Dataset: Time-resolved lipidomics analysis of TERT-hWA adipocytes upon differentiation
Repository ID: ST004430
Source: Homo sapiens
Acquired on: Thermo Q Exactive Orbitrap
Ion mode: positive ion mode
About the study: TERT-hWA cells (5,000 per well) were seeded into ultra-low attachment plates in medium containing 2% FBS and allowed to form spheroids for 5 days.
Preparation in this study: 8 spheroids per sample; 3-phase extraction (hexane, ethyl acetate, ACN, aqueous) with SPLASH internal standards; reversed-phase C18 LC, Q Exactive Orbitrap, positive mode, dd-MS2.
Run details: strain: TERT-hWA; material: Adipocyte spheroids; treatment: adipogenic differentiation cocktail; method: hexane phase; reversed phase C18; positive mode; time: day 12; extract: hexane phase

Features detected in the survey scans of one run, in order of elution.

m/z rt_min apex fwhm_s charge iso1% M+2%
326.342 23.96 5.2e4 16 - - -
297.169 23.96 5.0e4 121 - - -
325.199 23.96 4.9e4 30 - - -
422.291 23.96 4.8e4 38 - - -
378.213 23.96 4.6e4 27 - - -
981.826 24.00 1.5e5 22 1 67 -
332.332 24.00 5.0e4 71 - - -
260.150 24.00 4.5e4 22 - - -
312.253 24.00 4.2e4 19 - - -
311.185 24.05 4.7e4 56 - - -
359.205 24.09 4.6e4 24 - - -
328.249 24.14 5.0e4 16 - - -
944.902 24.19 1.1e5 19 - - -
297.131 24.19 4.2e4 19 - - -
291.194 24.23 5.5e4 353 - - -
355.282 24.23 5.0e4 30 - - -
271.190 24.23 4.8e4 27 - - -
255.121 24.23 4.7e4 44 - - -
736.544 24.28 4.7e4 24 - - -
317.194 24.32 4.8e4 35 - - -
304.300 24.32 4.4e4 24 - - -
939.837 24.37 3.8e5 22 1 68 22
955.809 24.37 1.1e5 16 - - -
541.451 24.37 5.3e4 81 - - -
272.223 24.41 5.2e4 141 - - -
420.969 24.46 6.1e4 247 - - -
330.264 24.46 5.3e4 59 - - -
379.253 24.46 4.7e4 24 - - -
338.342 24.46 4.5e4 38 - - -
674.776 24.46 4.4e4 32 - - -
551.516 24.46 4.4e4 29 - - -
479.394 24.50 9.7e4 647 - - -
918.887 24.50 6.9e4 21 - - -
974.914 24.50 6.0e4 16 - - -
389.255 24.50 5.1e4 40 - - -
284.222 24.50 4.9e4 27 - - -
567.574 24.50 4.5e4 38 - - -
336.202 24.50 4.3e4 27 - - -
504.849 24.50 4.2e4 30 - - -
519.361 24.55 5.0e4 116 - - -
434.781 24.55 5.0e4 62 - - -
315.150 24.55 4.2e4 16 - - -
1014.944 24.59 2.0e5 19 1 72 -
1019.900 24.59 6.6e4 11 - - -
365.919 24.63 4.5e4 24 - - -
536.804 24.68 6.5e4 244 - - -
631.810 24.68 5.5e4 123 - - -
488.957 24.72 6.0e4 226 - - -
499.906 24.72 5.4e4 137 - - -
686.440 24.72 5.3e4 129 - - -
446.888 24.72 4.9e4 45 - - -
368.265 24.72 4.4e4 27 - - -
260.150 24.72 4.2e4 40 - - -
908.866 24.77 1.7e5 32 1 62 -
439.873 24.77 5.2e4 102 - - -
288.217 24.77 4.2e4 27 - - -
993.884 24.81 1.7e5 29 1 67 -
355.282 24.81 5.7e4 19 - - -
378.213 24.81 4.8e4 29 - - -
680.868 24.81 4.7e4 13 - - -
384.348 24.86 4.8e4 27 - - -
913.825 24.86 4.5e4 16 - - -
604.791 24.90 6.3e4 197 - - -
429.320 24.90 5.3e4 92 - - -
325.221 24.90 4.1e4 16 - - -
307.190 24.90 4.0e4 11 - - -
300.217 24.94 5.8e4 77 - - -
362.760 24.94 5.7e4 120 - - -
283.176 24.94 5.1e4 59 - - -
989.932 24.99 3.1e5 29 1 40 -
271.033 24.99 9.0e4 263 - - -
258.171 24.99 5.6e4 45 - - -
306.944 24.99 5.1e4 37 - - -
672.779 24.99 4.3e4 29 - - -
257.212 24.99 4.1e4 13 - - -
336.202 25.03 5.0e4 88 - - -
409.919 25.08 3.7e4 24 - - -
442.303 25.12 5.0e4 64 - - -
777.814 25.12 4.5e4 64 - - -
402.358 25.12 4.3e4 42 - - -
674.776 25.12 4.2e4 21 - - -
612.880 25.17 7.2e4 220 - - -
567.574 25.21 4.8e4 35 - - -
967.868 25.26 2.1e5 19 1 81 -
602.851 25.26 6.8e4 218 - - -
363.311 25.26 4.6e4 16 - - -
378.213 25.26 4.6e4 27 - - -
355.282 25.30 5.3e4 38 - - -
585.377 25.30 4.5e4 46 - - -
309.131 25.30 4.4e4 38 - - -
385.236 25.35 4.6e4 56 - - -
311.295 25.35 4.3e4 40 - - -
309.168 25.35 4.3e4 32 - - -
384.347 25.39 5.8e4 56 - - -
285.206 25.39 4.0e4 19 - - -
300.254 25.39 3.9e4 27 - - -
391.108 25.44 5.3e4 64 - - -
701.256 25.44 4.8e4 53 - - -
402.359 25.44 4.5e4 19 - - -
941.853 25.48 5.3e4 11 - - -
464.293 25.48 5.2e4 140 - - -
936.897 25.53 1.5e5 27 1 55 -
335.175 25.53 5.1e4 93 - - -
323.147 25.53 4.5e4 40 - - -
429.320 25.57 5.4e4 24 - - -
485.360 25.57 4.9e4 32 - - -
291.157 25.57 4.9e4 32 - - -
317.194 25.57 4.6e4 40 - - -
260.150 25.57 4.5e4 32 - - -
563.822 25.62 5.7e4 255 - - -
258.171 25.62 4.9e4 32 - - -
320.244 25.66 4.8e4 75 - - -
363.311 25.66 4.5e4 32 - - -
257.175 25.66 4.0e4 24 - - -
371.885 25.70 5.9e4 183 - - -
463.132 25.70 4.3e4 27 - - -
1016.960 25.75 6.5e4 13 - - -
429.262 25.79 5.7e4 151 - - -
773.276 25.79 5.5e4 67 - - -
385.292 25.84 5.8e4 99 - - -
680.868 25.84 5.1e4 51 - - -
414.184 25.88 5.1e4 96 - - -
335.256 25.88 4.6e4 19 - - -
256.080 25.88 4.6e4 34 - - -
267.269 25.88 3.8e4 21 - - -
439.873 25.97 5.0e4 35 - - -
415.317 25.97 4.7e4 85 - - -
990.944 26.01 1.1e5 18 1 72 -
519.361 26.01 5.3e4 24 - - -
432.282 26.01 4.4e4 26 - - -
751.563 26.06 5.6e4 153 - - -
400.885 26.06 4.7e4 26 - - -
352.983 26.10 5.5e4 239 - - -
320.244 26.10 4.9e4 18 - - -
309.168 26.10 4.1e4 29 - - -
278.269 26.15 5.1e4 85 - - -
606.788 26.19 5.2e4 13 - - -
402.358 26.19 3.9e4 21 - - -
504.850 26.23 5.8e4 109 - - -
339.142 26.23 5.4e4 106 - - -
304.300 26.23 4.7e4 53 - - -
567.575 26.23 4.5e4 37 - - -
555.178 26.23 4.2e4 34 - - -
964.929 26.28 7.0e4 13 - - -
736.544 26.28 5.7e4 40 - - -
266.197 26.28 4.1e4 16 - - -
258.207 26.28 3.7e4 24 - - -
439.873 26.32 5.1e4 40 - - -
364.234 26.32 4.0e4 24 - - -
670.839 26.36 5.8e4 98 - - -
287.148 26.41 4.6e4 40 - - -
269.075 26.45 7.0e4 329 - - -
372.067 26.45 4.3e4 19 - - -
606.788 26.54 6.3e4 16 - - -
277.178 26.54 5.4e4 500 - - -
389.255 26.58 6.1e4 19 - - -
468.873 26.58 4.8e4 16 - - -
680.868 26.58 4.4e4 16 - - -
402.358 26.58 4.2e4 21 - - -
513.372 26.63 9.1e4 582 - - -
308.207 26.63 5.3e4 138 - - -
258.171 26.63 5.2e4 50 - - -
332.332 26.63 5.0e4 45 - - -
280.176 26.63 4.6e4 40 - - -
847.761 26.63 3.9e4 21 - - -
321.206 26.67 5.8e4 479 - - -
283.263 26.72 4.0e5 1315 - - -
541.451 26.72 6.0e4 306 - - -
761.221 26.72 4.8e4 40 - - -
300.254 26.72 4.4e4 34 - - -
604.791 26.72 4.0e4 24 - - -
699.257 26.76 1.4e5 729 - - -
400.885 26.76 5.8e4 40 - - -
328.249 26.76 4.7e4 55 - - -
538.146 26.76 4.7e4 34 - - -
442.304 26.76 4.5e4 34 - - -
701.256 26.76 4.3e4 50 - - -
274.165 26.81 6.7e4 452 - - -
349.237 26.81 5.6e4 459 - - -
295.116 26.81 5.6e4 159 - - -
341.930 26.81 5.5e4 191 - - -
624.237 26.85 2.3e5 718 - - -
351.912 26.85 2.1e5 199 - - -
338.342 26.85 6.3e4 316 - - -
326.342 26.85 5.9e4 383 - - -
281.211 26.85 5.0e4 127 - - -
273.185 26.89 2.5e5 668 - - -
263.936 26.89 9.7e4 231 - - -
285.243 26.89 8.6e4 700 - - -
330.301 26.89 7.3e4 620 - - -
666.688 26.89 6.9e4 441 - - -
283.176 26.89 5.7e4 29 - - -
309.168 26.89 5.0e4 37 - - -
391.108 26.89 4.2e4 21 - - -
765.579 26.94 1.6e5 665 - - -
433.332 26.94 1.5e5 631 - - -
583.379 26.94 5.4e4 42 - - -
368.265 26.94 4.7e4 34 - - -
251.201 26.98 1.5e5 793 - - -
552.198 26.98 9.5e4 729 - - -
